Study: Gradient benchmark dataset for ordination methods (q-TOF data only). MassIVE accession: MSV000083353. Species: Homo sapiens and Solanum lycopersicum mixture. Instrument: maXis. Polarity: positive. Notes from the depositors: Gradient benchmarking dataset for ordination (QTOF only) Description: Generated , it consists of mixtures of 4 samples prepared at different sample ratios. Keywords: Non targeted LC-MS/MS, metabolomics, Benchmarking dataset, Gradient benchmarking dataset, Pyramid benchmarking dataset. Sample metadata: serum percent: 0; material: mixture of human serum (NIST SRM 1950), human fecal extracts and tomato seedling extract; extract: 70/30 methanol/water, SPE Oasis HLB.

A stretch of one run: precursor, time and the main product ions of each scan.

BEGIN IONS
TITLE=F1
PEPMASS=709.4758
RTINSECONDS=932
134.9802 14
337.2729 12
439.2041 24
495.2656 98
496.2677 39
551.3279 100
552.3342 34
553.3333 9
595.4702 24
597.4828 19
598.4932 11
599.4992 9
607.3907 78
608.3908 32
663.4518 54
664.4564 21
665.4659 11
707.4652 11
END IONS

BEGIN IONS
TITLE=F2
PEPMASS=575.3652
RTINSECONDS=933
93.0734 4
97.0604 3
135.0795 3
144.9889 6
209.0556 53
211.0594 3
334.2406 13
352.2550 5
475.2842 7
475.3531 100
476.3585 24
477.3520 4
493.3568 3
573.4815 7
END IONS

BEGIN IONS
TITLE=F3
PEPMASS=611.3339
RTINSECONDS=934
167.0530 20
209.0601 22
221.0822 23
239.0924 49
240.1006 14
241.0892 22
266.9942 16
285.0111 35
299.0609 35
300.0580 13
355.0681 100
356.0660 29
357.0659 19
415.0316 13
419.0015 17
475.3521 65
476.3589 14
609.5375 16
END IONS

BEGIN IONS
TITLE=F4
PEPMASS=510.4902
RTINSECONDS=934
102.0936 3
196.2054 11
208.2050 100
209.0799 4
209.2091 9
226.2182 12
227.2122 4
256.2605 5
270.2741 4
283.2556 5
END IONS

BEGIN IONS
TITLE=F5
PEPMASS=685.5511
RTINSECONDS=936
169.0295 16
261.2178 13
313.2728 27
573.4864 92
574.4853 28
575.4910 14
683.5269 13
685.5500 100
END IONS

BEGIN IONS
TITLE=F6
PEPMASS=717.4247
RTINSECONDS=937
215.1791 8
228.1450 12
339.2680 8
402.2739 9
414.3017 11
416.3069 22
497.2802 17
498.2870 8
514.2422 8
669.4031 96
670.4089 46
671.4114 13
687.4310 13
702.3993 100
703.4015 43
704.4102 11
715.5486 18
717.4149 14
END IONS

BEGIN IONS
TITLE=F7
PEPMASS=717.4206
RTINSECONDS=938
228.1472 7
402.2833 14
416.3033 11
441.2201 6
481.2490 6
497.2776 29
498.2798 7
514.2429 6
669.4061 100
670.4058 55
671.4079 13
687.4153 13
688.4125 5
702.4002 100
703.4056 43
704.4084 11
715.5490 8
717.4203 13
END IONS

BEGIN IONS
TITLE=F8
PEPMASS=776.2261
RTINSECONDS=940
167.0557 9
223.0644 37
224.0646 10
225.0414 11
266.9970 10
281.0525 12
285.0084 19
297.0818 9
299.0622 46
301.0585 9
355.0703 100
356.0708 44
357.0696 12
359.0254 39
360.0231 11
371.1002 26
373.0783 9
429.0865 18
END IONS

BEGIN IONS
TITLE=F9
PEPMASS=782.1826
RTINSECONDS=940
184.0741 27
223.0657 7
224.0656 8
285.0096 12
286.0122 7
299.0731 16
300.0676 8
302.0602 8
355.0803 14
356.0681 9
357.0685 20
358.0706 13
359.0283 11
360.0274 10
362.3116 8
363.0310 8
374.0953 8
782.1894 100
END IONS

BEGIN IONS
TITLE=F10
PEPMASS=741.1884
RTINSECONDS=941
167.0571 30
225.0456 28
239.0969 40
281.0513 25
299.0597 100
301.0587 20
344.9763 23
359.0277 42
415.0385 35
461.2865 35
462.2884 20
591.3611 34
640.3841 20
647.4186 49
648.4276 24
685.4275 20
695.4437 29
739.5493 95
END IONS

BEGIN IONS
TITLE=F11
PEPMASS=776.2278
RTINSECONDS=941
149.0442 8
167.0559 11
223.0633 38
225.0423 14
281.0514 12
285.0093 31
299.0610 49
300.0600 13
341.0185 8
355.0694 100
356.0710 35
357.0681 15
359.0282 38
360.0291 12
361.0292 8
371.0997 22
429.0885 17
445.1201 9
END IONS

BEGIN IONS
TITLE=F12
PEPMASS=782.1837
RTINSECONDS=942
223.0662 9
224.0640 5
225.0601 6
285.0101 6
287.0026 5
299.0602 10
301.0621 7
355.0710 13
356.0691 12
357.0675 16
358.0681 10
359.0312 7
359.0678 6
361.0252 5
362.0335 7
373.1027 6
431.0890 6
782.1886 100
END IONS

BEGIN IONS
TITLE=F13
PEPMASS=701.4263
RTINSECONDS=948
109.0985 2
135.1167 2
167.1042 1
195.1003 2
237.1200 1
401.2643 2
403.2711 1
483.2305 1
497.2825 2
516.9314 1
555.3923 1
569.4645 2
573.4794 2
643.5294 3
671.3866 2
698.5347 2
699.5338 6
701.4297 100
END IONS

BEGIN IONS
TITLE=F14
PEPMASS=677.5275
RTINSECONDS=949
323.2547 5
377.2670 100
378.2672 33
379.2729 5
437.1910 7
439.2066 7
493.2452 22
494.2513 10
495.2622 27
549.3097 34
550.3140 17
551.3250 15
605.3743 34
606.3806 14
607.3876 15
661.4352 22
663.4551 5
677.5335 74
END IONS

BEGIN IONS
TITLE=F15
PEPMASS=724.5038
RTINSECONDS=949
495.2639 12
496.2666 3
549.3136 12
551.3303 14
605.3762 6
607.3927 7
608.3984 4
661.4368 11
662.4382 5
663.4557 5
679.4459 3
685.4328 100
686.4369 32
END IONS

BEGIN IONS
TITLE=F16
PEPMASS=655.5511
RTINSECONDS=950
95.0487 11
109.1032 4
113.0598 15
121.0996 6
122.1047 3
137.0978 6
193.0829 5
195.0965 3
267.1228 4
277.2509 100
278.2531 23
279.2585 7
295.2609 55
296.2695 20
541.3840 5
543.3963 8
653.4625 3
653.5155 3
END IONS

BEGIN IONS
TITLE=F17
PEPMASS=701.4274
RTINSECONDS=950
119.0873 1
209.0810 1
573.4926 1
643.5244 1
671.3963 1
699.5282 2
701.4294 100
END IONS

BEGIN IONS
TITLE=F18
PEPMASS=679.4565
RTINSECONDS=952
377.2659 100
378.2628 29
383.1466 11
401.2650 29
439.2018 27
493.2491 29
495.2669 33
496.2706 15
511.2600 28
549.3090 54
550.3128 17
551.3256 27
552.3329 15
567.3226 22
605.3727 42
607.3898 20
661.4375 18
677.5309 71
END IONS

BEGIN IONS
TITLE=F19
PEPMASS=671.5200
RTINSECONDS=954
137.0591 8
171.1170 6
179.1062 6
181.0857 7
309.2339 8
377.2572 7
391.2517 6
611.5004 9
669.4877 7
669.5509 8
671.5178 100
END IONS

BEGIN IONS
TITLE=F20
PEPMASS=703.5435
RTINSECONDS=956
134.9821 5
403.2807 8
404.2813 3
573.4934 6
701.4266 100
703.5482 10
END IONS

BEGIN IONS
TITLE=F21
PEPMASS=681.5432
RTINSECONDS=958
303.2669 37
321.2747 18
401.2696 31
403.2869 19
439.2022 37
493.2517 19
495.2611 77
496.2743 20
511.2638 27
549.3107 30
550.3248 16
551.3297 48
552.3334 24
568.3297 18
573.4701 26
607.3844 38
679.5292 91
681.5403 100
END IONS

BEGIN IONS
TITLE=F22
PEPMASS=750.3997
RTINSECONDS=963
147.0045 3
148.9978 13
149.0968 3
191.0697 4
267.1117 4
301.2035 3
401.2319 4
475.2242 6
497.2824 3
498.2900 3
621.4978 8
622.4814 4
693.3475 6
709.3813 100
710.3784 42
711.3804 46
712.3917 15
748.4672 4
END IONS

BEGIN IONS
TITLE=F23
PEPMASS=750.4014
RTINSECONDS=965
148.9927 7
693.3455 5
694.3483 4
709.3810 100
710.3841 43
711.3803 45
712.3751 11
END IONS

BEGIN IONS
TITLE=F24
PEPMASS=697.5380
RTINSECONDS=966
121.0649 7
121.1030 5
123.0459 8
345.2354 8
416.2547 5
535.2958 10
537.2686 8
592.3669 6
627.4741 6
639.4934 7
695.5022 21
697.5345 100
END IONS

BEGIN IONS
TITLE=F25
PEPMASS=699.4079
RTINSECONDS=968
90.9799 4
123.0384 4
138.1395 3
212.0978 3
213.0099 3
325.2074 3
331.9461 3
335.2522 7
401.2570 4
409.2016 4
419.2494 9
511.2565 3
573.4843 5
629.4811 10
642.5258 3
697.4765 5
697.5386 50
699.4155 100
END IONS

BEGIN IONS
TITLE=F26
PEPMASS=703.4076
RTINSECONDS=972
293.0924 5
483.2349 10
484.2358 3
573.4811 6
595.4685 4
631.3196 5
645.3660 11
646.3651 6
647.3556 5
671.3837 100
672.3892 28
673.3849 14
685.3980 10
686.4030 4
699.4014 3
700.4239 11
701.4272 43
703.4008 21
END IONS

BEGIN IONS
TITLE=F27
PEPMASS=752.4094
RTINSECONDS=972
709.3792 100
710.3852 45
711.3778 56
712.3820 28
713.3822 7
END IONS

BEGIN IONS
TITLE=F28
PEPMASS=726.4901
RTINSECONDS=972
301.2134 3
451.2167 3
535.2948 4
536.2977 3
552.3311 3
591.3582 7
599.5064 5
600.5074 3
647.4207 26
648.4246 12
649.4221 3
663.4181 3
685.4361 100
686.4388 50
687.4435 14
END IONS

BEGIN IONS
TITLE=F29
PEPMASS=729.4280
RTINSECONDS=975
134.9790 6
301.2123 5
451.2186 6
473.2031 3
591.3553 4
597.4962 5
619.4602 4
621.4781 4
647.4254 10
648.4252 6
683.4241 7
685.4360 100
686.4376 75
687.3789 3
687.4374 24
688.4351 11
729.4323 70
END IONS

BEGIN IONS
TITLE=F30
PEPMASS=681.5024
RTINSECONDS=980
401.2645 100
402.2701 23
403.2668 4
495.2654 5
496.2645 3
552.3331 3
607.3867 4
621.4864 6
681.5038 70
END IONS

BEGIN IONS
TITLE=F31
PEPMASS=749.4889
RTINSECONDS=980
137.1322 4
148.9971 17
401.2645 65
402.2643 10
403.2906 6
579.4642 5
599.5062 6
621.4832 14
622.4868 6
623.5026 5
681.5054 100
682.5073 53
683.5117 18
709.3781 60
710.3815 24
711.3837 24
712.3835 6
747.4807 9
END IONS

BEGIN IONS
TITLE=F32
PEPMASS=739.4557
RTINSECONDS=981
89.0618 4
98.9860 5
149.1341 4
295.1555 4
401.2659 53
402.2671 20
535.2949 4
551.3235 3
624.4180 5
627.4619 4
673.4832 3
675.3403 4
681.4336 6
681.5059 100
682.5154 40
683.5050 15
683.5536 6
737.6611 5
END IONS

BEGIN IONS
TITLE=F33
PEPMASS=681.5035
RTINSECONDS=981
125.0212 4
401.2657 100
402.2702 25
403.2713 3
681.5059 71
END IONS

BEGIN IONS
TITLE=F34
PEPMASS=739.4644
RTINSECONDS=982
125.0199 3
137.0533 3
181.0829 3
215.1446 4
277.1426 3
297.1351 3
335.1559 3
401.2632 69
402.2733 14
681.3917 4
681.5050 100
682.5087 34
683.5013 11
685.7289 4
736.5430 3
737.3953 3
737.4705 4
737.5334 7
END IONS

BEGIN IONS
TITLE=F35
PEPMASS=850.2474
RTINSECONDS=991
149.0434 9
223.0621 18
225.0460 15
281.0545 10
285.0085 26
297.0845 9
299.0621 34
300.0643 11
355.0712 100
356.0704 29
357.0659 11
359.0283 25
360.0275 6
361.0260 8
371.0991 24
373.0802 7
429.0857 25
445.1119 7
END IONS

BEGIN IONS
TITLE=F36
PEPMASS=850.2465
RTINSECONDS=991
223.0646 28
225.0442 13
239.0966 14
281.0486 13
285.0092 28
299.0605 36
300.0629 8
341.0145 11
355.0683 100
356.0689 24
357.0640 8
359.0285 32
360.0287 16
371.0999 30
372.1043 9
373.0850 12
429.0880 28
430.0846 12
END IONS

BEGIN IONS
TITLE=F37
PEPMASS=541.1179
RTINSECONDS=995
202.0267 4
211.1006 4
223.1064 5
252.0066 4
256.2346 4
256.2677 20
274.2687 5
279.0615 4
283.2661 12
284.2929 11
299.0559 5
300.0650 4
311.2961 11
541.1223 100
END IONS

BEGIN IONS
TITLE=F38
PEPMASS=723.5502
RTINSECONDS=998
148.9957 41
361.2704 9
377.2310 5
439.1870 5
445.2902 33
446.2964 10
467.2432 6
551.3259 7
575.4988 11
595.4599 9
597.4841 10
598.4866 8
599.4789 4
607.3897 4
685.4332 100
686.4382 24
721.4879 7
723.5532 92
END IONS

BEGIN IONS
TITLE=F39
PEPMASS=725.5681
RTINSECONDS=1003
137.0567 4
148.9962 12
361.2733 3
445.2927 5
551.3319 3
597.4826 10
598.4777 3
665.5303 3
685.3401 4
685.4362 100
686.4346 46
687.4418 9
723.4874 14
723.5500 25
725.5696 60
END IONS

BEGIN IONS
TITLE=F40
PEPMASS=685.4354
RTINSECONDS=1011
209.0759 1
247.0487 1
265.1471 1
401.2679 4
402.2633 1
403.2748 2
415.1779 1
573.4975 2
623.5046 1
624.5003 1
683.5219 4
685.4351 100
END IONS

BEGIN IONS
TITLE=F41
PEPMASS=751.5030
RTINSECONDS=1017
125.0208 6
401.2652 82
402.2693 20
403.2768 4
683.4022 4
683.5223 100
684.5269 46
685.5300 11
709.3760 3
END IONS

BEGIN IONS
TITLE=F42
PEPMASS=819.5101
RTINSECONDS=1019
133.0855 5
156.1374 7
175.1356 5
367.2530 7
401.2687 49
402.2704 10
683.5184 100
684.5227 52
685.4334 7
685.5257 12
END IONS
